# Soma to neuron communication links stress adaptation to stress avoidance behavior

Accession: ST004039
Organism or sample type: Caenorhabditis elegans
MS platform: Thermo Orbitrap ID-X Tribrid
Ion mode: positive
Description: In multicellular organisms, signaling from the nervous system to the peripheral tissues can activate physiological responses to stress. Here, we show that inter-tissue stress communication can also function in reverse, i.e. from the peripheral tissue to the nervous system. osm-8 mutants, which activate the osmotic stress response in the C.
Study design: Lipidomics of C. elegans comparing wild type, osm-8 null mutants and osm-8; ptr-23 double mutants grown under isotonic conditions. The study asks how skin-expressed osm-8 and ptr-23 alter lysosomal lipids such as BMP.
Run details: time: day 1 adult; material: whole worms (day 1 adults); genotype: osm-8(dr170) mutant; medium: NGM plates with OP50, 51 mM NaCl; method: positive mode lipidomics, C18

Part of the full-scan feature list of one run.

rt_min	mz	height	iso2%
16.27	760.5847	7.5e5	11
16.27	658.5616	1.6e5	-
16.27	840.6488	1.4e5	-
16.29	818.6710	7.3e5	-
16.29	794.5661	2.4e5	-
16.29	857.6710	1.9e5	-
16.29	800.6524	1.4e5	-
16.29	320.1703	9.0e4	-
16.32	437.3454	5.3e5	-
16.32	704.5587	3.4e5	-
16.32	478.3008	2.7e5	-
16.32	816.6110	8.9e4	-
16.32	386.2172	8.8e4	-
16.34	766.5713	8.7e5	-
16.34	1488.1723	7.5e5	-
16.34	1198.0893	5.9e5	-
16.34	604.5782	3.8e5	-
16.34	299.2578	3.5e5	-
16.34	831.6942	2.7e5	-
16.34	588.5577	2.7e5	-
16.34	346.3328	2.5e5	-
16.34	570.5460	2.4e5	-
16.34	788.5795	1.5e5	-
16.34	790.6316	1.1e5	-
16.34	844.6414	1.0e5	-
16.34	850.6292	9.4e4	-
16.37	662.5716	4.1e5	-
16.37	674.5715	3.4e5	-
16.37	810.6004	1.9e5	-
16.39	1462.1569	6.8e5	49
16.39	824.6129	1.8e5	-
16.39	761.6160	1.7e5	-
16.39	408.2227	1.5e5	-
16.39	860.6841	1.0e5	-
16.39	372.2016	8.8e4	-
16.42	740.5562	7.5e5	-
16.42	1436.1414	4.6e5	-
16.42	478.2644	1.2e5	-
16.42	536.3427	1.2e5	-
16.44	983.7264	1.2e5	-
16.49	822.6001	4.3e5	-
16.52	770.6861	8.5e5	-
16.52	705.5634	8.5e5	20
16.52	784.7022	3.0e5	-
16.52	374.2172	2.5e5	-
16.52	726.6239	2.2e5	-
16.52	580.5661	1.9e5	-
16.55	558.5089	5.2e5	-
16.55	800.6592	5.1e5	-
16.55	704.5590	2.1e5	-
16.55	1474.1572	1.9e5	-
16.55	492.2802	1.6e5	-
16.55	410.2383	1.4e5	-
16.55	311.1854	1.4e5	-
16.55	253.1436	1.2e5	-
16.55	269.2474	1.2e5	-
16.55	460.2691	1.1e5	-
16.55	287.1490	9.3e4	-
16.55	302.1598	9.1e4	-
16.57	899.7288	4.4e5	-
16.57	871.6974	4.4e5	-
16.57	632.5587	4.4e5	-
16.57	831.6943	4.2e5	-
16.57	1482.1233	2.6e5	50
16.57	655.6344	2.4e5	-
16.57	790.6319	2.4e5	-
16.57	788.6270	2.4e5	-
16.57	341.1957	1.5e5	-
16.57	512.3063	1.2e5	-
16.57	464.2489	1.1e5	-
16.57	335.1894	1.0e5	-
16.57	382.2434	1.0e5	-
16.60	770.6056	4.9e5	-
16.60	798.6002	4.4e5	-
16.60	290.1597	2.8e5	-
16.60	768.5896	2.1e5	-
16.60	494.2958	1.9e5	-
16.60	774.5382	1.4e5	-
16.60	346.1859	1.3e5	-
16.60	400.2328	1.1e5	-
16.62	583.5406	5.4e5	-
16.62	547.4695	4.4e5	-
16.62	612.5934	3.0e5	-
16.62	450.2695	2.2e5	-
16.62	364.1966	1.3e5	-
16.62	458.2746	1.0e5	-
16.62	518.2956	9.8e4	-
16.65	629.5119	2.5e5	-
16.65	652.5876	1.6e5	-
16.65	756.6707	1.5e5	-
16.67	664.5849	5.5e5	-
16.67	687.6606	1.7e5	-
16.70	674.5715	2.9e5	-
16.70	781.5347	1.5e5	-
16.70	846.6569	1.3e5	-
16.70	295.1150	1.0e5	-
16.72	565.5665	7.8e5	-
16.72	610.6244	6.5e5	-
16.72	804.6110	5.5e5	-
16.72	786.6004	5.3e5	-
16.72	1024.7323	4.2e5	-
16.72	652.6713	3.7e5	-
16.72	832.6864	3.3e5	-
16.72	587.5483	1.6e5	-
16.72	842.6626	1.3e5	-
16.75	776.5795	8.2e5	10
16.75	746.6058	7.0e5	-
16.75	623.6197	2.2e5	-
16.75	782.5668	2.2e5	-
16.75	369.1884	1.0e5	-
16.77	540.5349	8.8e5	-
16.77	849.7052	4.1e5	-
16.77	706.5745	3.8e5	-
16.77	817.6073	2.6e5	-
16.77	822.6424	1.8e5	-
16.77	538.3221	9.7e4	-
16.80	1492.1673	4.4e5	64
16.80	782.6494	2.3e5	-
16.80	777.6485	1.5e5	-
16.80	1463.1616	1.2e5	-
16.80	522.2908	1.1e5	-
16.80	512.5035	1.1e5	-
16.80	295.2267	9.5e4	-
16.80	315.1802	9.2e4	-
16.80	662.5717	8.9e4	-
16.82	548.5037	6.0e5	-
16.82	790.6303	4.6e5	-
16.82	833.7105	2.8e5	-
16.82	462.2696	2.0e5	-
16.82	449.3375	1.8e5	-
16.82	652.5507	1.3e5	-
16.82	491.2956	1.0e5	-
16.85	839.6607	3.9e5	20
16.85	1486.1536	2.1e5	-
16.85	776.5535	9.1e4	-
16.87	798.6005	1.8e5	-
16.87	477.2798	1.1e5	-
16.87	417.2594	9.9e4	-
16.93	745.6216	2.9e5	-
16.93	674.5718	1.7e5	-
16.95	650.5717	5.0e5	-
16.95	854.6683	5.0e5	16
16.95	655.5270	1.5e5	-
16.95	678.6026	1.2e5	-
16.98	718.5743	8.6e5	-
17.00	572.5247	8.6e5	-
17.00	780.5876	2.7e5	-
17.00	872.6735	1.8e5	-
17.00	824.6164	1.8e5	-
17.00	399.1989	9.5e4	-
17.00	311.1462	9.0e4	-
17.03	643.5270	4.5e5	-
17.03	775.6319	3.9e5	-
17.03	666.6030	2.7e5	-
17.03	612.5559	2.7e5	-
17.03	617.5114	1.3e5	-
17.03	997.7421	1.3e5	-
17.05	450.4303	3.5e5	-
17.05	788.6528	1.5e5	-
17.05	800.6165	1.3e5	-
17.10	603.5339	1.0e5	-
17.13	662.5715	4.8e5	-
17.13	796.5822	2.5e5	-
17.15	836.6576	2.3e5	-
17.15	886.6889	1.1e5	-
17.18	766.5713	4.3e5	-
17.18	789.6839	2.0e5	-
17.18	616.5639	1.5e5	-
17.20	711.6971	6.0e5	-
17.20	682.6451	5.2e5	-
17.20	1270.1596	3.9e5	-
17.20	576.5714	3.0e5	-
17.20	842.6627	2.9e5	-
17.20	812.6159	2.8e5	-
17.20	725.7126	2.7e5	-
17.20	804.6472	2.3e5	-
17.20	1368.1749	2.2e5	-
17.20	454.2645	1.6e5	-
17.23	783.6816	5.7e5	-
17.23	812.7335	5.1e5	-
17.23	768.6706	3.7e5	-
17.23	651.5553	3.3e5	-
17.23	712.6084	1.6e5	-
17.23	664.5872	1.1e5	-
17.23	486.3058	9.2e4	-
17.23	314.1961	8.9e4	-
17.23	442.2646	8.7e4	-
17.26	714.6242	4.7e5	-
17.26	691.5480	4.0e5	-
17.26	676.5871	2.9e5	-
17.26	819.6944	1.2e5	-
17.26	365.2364	9.9e4	-
17.26	428.2640	9.0e4	-
17.28	669.5663	3.2e5	-
17.28	789.6516	9.0e4	-
17.33	740.6762	8.0e5	-
17.33	719.6159	7.9e5	14
17.33	712.6447	6.3e5	-
17.33	798.7545	1.9e5	-
17.36	784.7387	6.2e5	15
